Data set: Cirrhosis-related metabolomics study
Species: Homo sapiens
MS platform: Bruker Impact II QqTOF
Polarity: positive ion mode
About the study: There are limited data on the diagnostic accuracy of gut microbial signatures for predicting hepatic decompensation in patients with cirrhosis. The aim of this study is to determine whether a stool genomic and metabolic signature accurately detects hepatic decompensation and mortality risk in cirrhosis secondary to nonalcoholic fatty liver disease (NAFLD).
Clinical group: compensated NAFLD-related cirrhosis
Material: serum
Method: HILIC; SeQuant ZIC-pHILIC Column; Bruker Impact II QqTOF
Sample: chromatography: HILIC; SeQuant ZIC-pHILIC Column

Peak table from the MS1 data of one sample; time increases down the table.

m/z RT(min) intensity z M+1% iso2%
294.952 28.08 5.8e2 - - -
115.112 28.08 5.4e2 - - -
311.199 28.09 7.7e2 - - -
177.053 28.10 7.8e2 - - -
132.101 28.10 5.9e2 - - -
457.230 28.10 5.3e2 - - -
311.203 28.12 6.9e2 - - -
125.070 28.12 4.8e2 - - -
419.257 28.12 6.5e2 - - -
429.280 28.13 8.8e2 - - -
415.211 28.13 7.3e2 - - -
327.008 28.13 5.6e2 - - -
329.005 28.14 6.3e2 - - -
452.278 28.18 1.7e3 - - -
476.278 28.19 8.5e2 - - -
432.238 28.22 6.1e2 - - -
435.251 28.23 2.0e3 1 30 -
681.478 28.23 6.2e2 - - -
456.306 28.23 6.0e2 - - -
115.111 28.24 8.4e2 - - -
226.180 28.27 4.6e2 - - -
459.250 28.28 1.0e3 - - -
205.084 28.28 5.0e2 - - -
428.278 28.31 2.3e3 - - -
313.274 28.33 6.7e2 - - -
244.189 28.35 5.6e2 - - -
457.233 28.35 4.8e2 - - -
214.180 28.35 4.5e2 - - -
417.240 28.40 1.1e3 - - -
456.311 28.40 6.4e2 - - -
115.112 28.40 6.0e2 - - -
83.022 28.41 5.7e2 - - -
411.251 28.42 2.2e3 - - -
155.106 28.42 6.7e2 - - -
229.179 28.42 5.5e2 - - -
102.128 28.42 3.8e2 - - -
115.112 28.43 6.0e2 - - -
419.253 28.47 5.4e2 - - -
439.280 28.47 4.9e2 - - -
246.205 28.49 1.8e3 - - -
